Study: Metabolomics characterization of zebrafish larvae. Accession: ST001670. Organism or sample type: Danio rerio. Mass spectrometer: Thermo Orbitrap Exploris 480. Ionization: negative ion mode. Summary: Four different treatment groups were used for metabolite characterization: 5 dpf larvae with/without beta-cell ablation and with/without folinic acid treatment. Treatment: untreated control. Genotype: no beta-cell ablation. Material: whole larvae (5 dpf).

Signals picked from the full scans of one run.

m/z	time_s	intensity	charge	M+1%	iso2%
106.041	576	1.4e5	-	-	-
98.025	576	1.1e5	-	-	-
102.020	576	1.0e5	-	-	-
222.050	576	6.5e4	-	-	-
109.986	577	5.3e5	-	-	-
109.041	577	1.0e5	-	-	-
142.975	578	6.0e5	-	-	-
134.047	578	1.7e5	-	-	-
85.004	579	5.8e5	-	-	-
75.009	580	1.3e5	-	-	-
119.035	582	2.9e5	-	-	-
96.970	585	5.4e5	-	-	-
194.947	586	6.0e4	-	-	-
112.986	587	2.6e5	1	6	-
88.004	588	1.2e5	-	-	-
85.004	590	6.0e5	-	-	-
120.032	596	1.8e5	-	-	-
112.986	596	2.4e5	-	-	-
124.002	599	3.4e5	-	-	-
119.035	599	2.8e5	-	-	-
83.025	599	1.4e5	-	-	-
124.002	601	3.2e5	-	-	-
116.929	601	2.4e5	-	-	-
96.970	603	5.7e5	-	-	-
112.986	606	2.0e5	-	-	-
75.009	606	1.3e5	-	-	-
88.004	608	1.1e5	-	-	-
119.035	609	2.8e5	-	-	-
98.025	609	1.2e5	-	-	-
112.986	611	2.2e5	-	-	-
85.004	612	5.8e5	-	-	-
83.025	616	2.1e5	1	5	-
94.981	616	1.2e5	-	-	-
119.035	617	3.1e5	-	-	-
88.004	619	1.2e5	-	-	-
85.004	621	4.7e5	-	-	-
120.032	621	2.0e5	-	-	-
121.030	622	2.1e5	-	-	-
103.015	627	1.7e5	-	-	-
101.024	628	1.2e5	-	-	-
83.025	629	1.4e5	-	-	-
88.004	629	1.3e5	-	-	-
98.025	634	1.1e5	-	-	-
75.009	635	2.0e5	-	-	-
103.015	635	1.3e5	-	-	-
117.019	635	6.0e4	-	-	-
120.032	636	2.3e5	-	-	-
147.959	636	1.4e5	-	-	-
171.030	636	6.6e4	-	-	-
133.014	636	6.2e5	-	-	-
124.002	636	3.5e5	-	-	-
191.020	636	3.4e5	-	-	-
179.038	636	3.3e5	-	-	-
152.109	636	2.5e5	-	-	-
174.947	636	1.6e5	-	-	-
137.028	636	1.6e5	-	-	-
156.997	636	1.5e5	-	-	-
119.017	636	1.3e5	-	-	-
158.989	636	9.2e4	-	-	-
252.988	636	6.3e4	-	-	-
152.115	636	6.1e4	-	-	-
426.022	636	6.1e4	-	-	-
131.083	637	1.7e5	1	9	-
112.052	637	1.4e5	-	-	-
505.988	637	1.1e5	-	-	-
243.075	637	8.4e4	-	-	-
213.086	637	7.8e4	-	-	-
227.101	638	1.6e5	-	-	-
243.062	638	1.3e5	-	-	-
235.116	638	1.1e5	-	-	-
241.084	638	5.9e4	-	-	-
96.970	639	7.2e5	-	-	-
112.986	640	4.0e5	-	-	-
121.030	640	3.3e5	-	-	-
179.056	640	1.1e5	-	-	-
109.986	640	7.2e4	-	-	-
135.045	640	6.2e4	-	-	-
124.002	641	3.0e5	-	-	-
166.984	641	2.1e5	-	-	-
319.064	641	6.6e4	-	-	-
165.023	641	6.0e4	-	-	-
161.046	642	9.3e4	-	-	-
94.981	643	2.7e5	-	-	-
85.004	644	5.4e5	-	-	-
121.029	644	3.6e5	-	-	-
101.024	644	1.8e5	-	-	-
227.005	644	1.3e5	-	-	-
127.001	644	5.5e5	-	-	-
232.979	644	3.0e5	-	-	-
87.009	644	1.1e5	-	-	-
174.954	644	1.1e5	-	-	-
78.959	644	8.1e4	-	-	-
130.087	644	6.7e4	-	-	-
196.994	645	4.1e5	-	-	-
154.947	645	1.6e5	-	-	-
173.958	645	1.5e5	-	-	-
221.031	645	8.5e4	-	-	-
99.009	645	7.1e4	-	-	-
135.045	645	6.1e4	-	-	-
187.120	646	2.0e5	1	8	-
323.146	646	6.2e4	-	-	-
121.030	646	3.5e5	-	-	-
183.113	646	2.7e5	-	-	-
265.075	646	2.2e5	1	12	8
270.003	646	1.2e5	-	-	-
255.108	646	1.1e5	-	-	-
99.006	646	1.1e5	-	-	-
182.032	646	8.9e4	-	-	-
165.040	646	7.2e4	-	-	-
129.019	646	6.8e4	-	-	-
156.001	647	1.1e5	-	-	-
117.046	648	1.3e5	-	-	-
250.982	648	7.3e4	-	-	-
85.004	650	5.3e5	1	3	-
140.986	651	3.0e5	-	-	-
147.030	651	1.2e5	-	-	-
256.961	651	6.4e4	-	-	-
314.930	651	9.0e4	-	-	-
151.040	651	7.0e4	-	-	-
104.043	656	1.9e5	-	-	-
124.002	657	2.5e5	-	-	-
116.929	658	5.2e5	-	-	-
185.028	659	3.9e5	-	-	-
232.925	659	2.1e5	-	-	-
85.004	660	5.8e5	-	-	-
78.959	660	7.7e4	-	-	-
89.024	661	1.6e5	-	-	-
157.123	661	8.0e4	-	-	-
121.029	662	3.5e5	-	-	-
115.040	662	1.5e5	-	-	-
103.015	662	1.1e5	-	-	-
112.986	663	4.1e5	-	-	-
117.046	663	1.3e5	-	-	-
111.020	663	7.5e4	-	-	-
96.976	663	6.4e4	-	-	-
119.035	664	6.8e5	-	-	-
218.964	664	8.7e4	-	-	-
116.929	665	7.0e5	-	-	-
115.040	665	1.4e5	-	-	-
85.004	666	5.2e5	1	4	-
208.935	667	2.2e5	-	-	-
85.004	668	4.6e5	-	-	-
210.932	668	9.1e4	-	-	-
120.032	668	2.1e5	1	11	16
85.004	675	6.5e5	-	-	-
96.970	675	6.4e5	-	-	-
112.986	675	3.6e5	-	-	-
120.032	678	1.8e5	-	-	-
116.929	678	7.4e5	-	-	-
116.929	681	7.3e5	-	-	-
105.019	681	1.2e5	-	-	-
274.880	686	6.5e4	-	-	-
112.986	686	3.5e5	-	-	-
121.029	688	3.9e5	-	-	-
120.032	689	2.2e5	-	-	-
273.883	689	9.7e4	-	-	-
96.970	692	4.8e5	-	-	-
116.929	699	6.8e5	-	-	-
112.986	700	3.3e5	-	-	-
97.041	702	8.8e4	-	-	-
103.015	703	1.0e5	-	-	-
103.043	703	7.8e4	-	-	-
85.004	704	7.0e5	-	-	-
272.883	710	4.9e5	-	-	-
236.953	710	4.7e5	-	-	-
237.952	710	7.8e4	-	-	-
350.861	710	6.3e4	-	-	-
116.929	711	7.3e5	-	-	-
121.029	711	3.4e5	-	-	-
101.024	711	1.7e5	-	-	-
162.982	711	9.4e4	-	-	-
112.999	711	6.1e4	-	-	-
182.989	715	1.4e5	-	-	-
117.046	715	1.2e5	-	-	-
74.025	715	8.0e4	-	-	-
192.911	716	1.2e5	-	-	-
171.066	716	6.8e4	-	-	-
119.035	717	7.0e5	-	-	-
195.906	717	3.8e5	1	9	-
196.903	717	1.2e5	-	-	-
134.895	717	6.8e4	-	-	-
112.986	718	3.7e5	-	-	-
146.025	718	6.3e4	-	-	-
117.929	721	1.0e5	-	-	-
96.970	724	4.5e5	-	-	-
124.002	725	2.4e5	-	-	-
147.030	725	8.6e4	-	-	-
85.004	726	5.3e5	-	-	-
98.972	726	8.9e4	-	-	-
129.056	729	8.8e4	-	-	-
96.970	730	5.2e5	-	-	-
112.986	730	3.4e5	-	-	-
223.020	730	9.9e4	-	-	-
185.043	731	6.9e4	-	-	-
85.004	732	4.6e5	-	-	-
232.975	732	7.6e4	-	-	-
171.103	733	9.0e4	-	-	-
121.016	736	8.2e4	-	-	-
118.016	736	6.2e4	-	-	-
112.015	736	6.0e4	-	-	-
